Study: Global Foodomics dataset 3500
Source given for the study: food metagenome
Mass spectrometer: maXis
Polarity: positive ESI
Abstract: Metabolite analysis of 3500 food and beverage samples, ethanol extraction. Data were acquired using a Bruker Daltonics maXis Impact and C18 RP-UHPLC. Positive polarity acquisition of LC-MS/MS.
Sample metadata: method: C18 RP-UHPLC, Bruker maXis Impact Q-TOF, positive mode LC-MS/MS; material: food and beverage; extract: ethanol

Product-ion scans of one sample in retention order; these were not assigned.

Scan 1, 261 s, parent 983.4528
273.221 100
255.210 97
417.337 40
579.389 36
399.326 27
903.497 23
274.224 22
256.213 20
983.452 16
580.393 15
418.339 11
904.499 11
145.049 11
435.274 10
741.446 10
167.106 9
821.396 8
285.258 8

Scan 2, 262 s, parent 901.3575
273.221 100
255.210 98
515.230 80
659.344 33
595.187 30
821.400 26
274.224 23
256.214 22
516.234 22
901.356 19
739.302 16
822.403 14
435.273 13
399.326 13
167.106 13
417.336 12
660.350 12
285.257 11

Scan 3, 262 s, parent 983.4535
255.210 100
273.221 99
417.335 33
579.389 31
399.326 23
903.495 21
256.214 21
274.224 19
983.453 14
285.258 14
580.392 13
145.048 11
904.498 10
741.440 10
515.232 10
418.337 10
167.106 9
435.273 8

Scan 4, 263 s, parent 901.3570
255.210 100
273.221 84
515.232 72
595.188 36
659.345 27
821.399 22
256.214 21
516.233 20
161.132 17
274.224 17
739.303 16
901.356 15
399.325 14
435.273 13
167.106 13
822.401 12
115.075 11
660.349 10

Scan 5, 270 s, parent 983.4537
255.210 100
903.496 66
273.221 56
904.500 34
417.336 32
399.326 28
145.049 24
256.213 21
163.059 18
741.443 16
274.224 12
905.501 10
579.388 10
418.339 10
167.106 10
400.329 8
285.257 8
742.446 8

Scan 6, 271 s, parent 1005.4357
601.371 100
925.475 32
602.375 30
583.361 29
347.094 21
365.104 20
427.052 13
926.488 11
329.158 11
584.361 11
763.430 10
399.327 9
255.210 8
1005.435 7
603.383 7
927.483 6
619.307 5
445.056 5

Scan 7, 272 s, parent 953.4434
255.210 100
873.485 55
273.221 42
711.432 32
874.491 23
256.213 20
567.316 17
712.433 14
417.337 12
399.325 11
274.225 9
167.106 8
579.389 8
875.494 7
568.320 6
285.259 6
133.048 6
257.224 5

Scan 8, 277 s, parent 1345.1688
821.400 100
659.347 50
273.221 46
822.404 42
255.211 33
417.336 32
1049.555 31
515.232 30
579.390 26
1047.541 18
660.351 18
823.405 17
1050.559 15
399.326 13
147.064 12
741.444 11
1048.543 11
415.321 10

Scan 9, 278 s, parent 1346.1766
821.401 100
659.348 54
273.221 52
1049.555 40
822.404 40
255.210 38
515.232 33
579.389 33
417.336 32
660.352 22
1050.560 20
399.326 16
147.065 15
823.406 15
887.503 15
741.443 14
418.340 10
167.106 9

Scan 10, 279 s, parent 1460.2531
821.400 100
1049.554 76
273.221 62
417.336 59
255.211 47
1050.560 45
822.404 44
579.390 39
659.348 38
515.231 32
887.501 21
147.065 20
741.445 19
399.325 18
1047.538 15
167.107 15
309.118 15
823.402 15

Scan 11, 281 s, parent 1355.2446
903.496 100
904.500 48
255.210 29
417.337 27
273.221 27
579.390 22
399.326 16
905.502 15
741.444 14
580.393 8
418.340 8
163.059 8
145.049 8
256.214 6
742.447 6
274.224 5
167.106 5
400.330 4

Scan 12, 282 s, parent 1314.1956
903.496 100
821.400 78
904.501 51
255.210 51
273.221 47
417.337 42
822.403 36
741.446 30
399.327 29
579.390 27
659.347 27
515.232 25
905.500 14
823.403 14
418.340 13
742.446 12
145.049 12
163.059 11
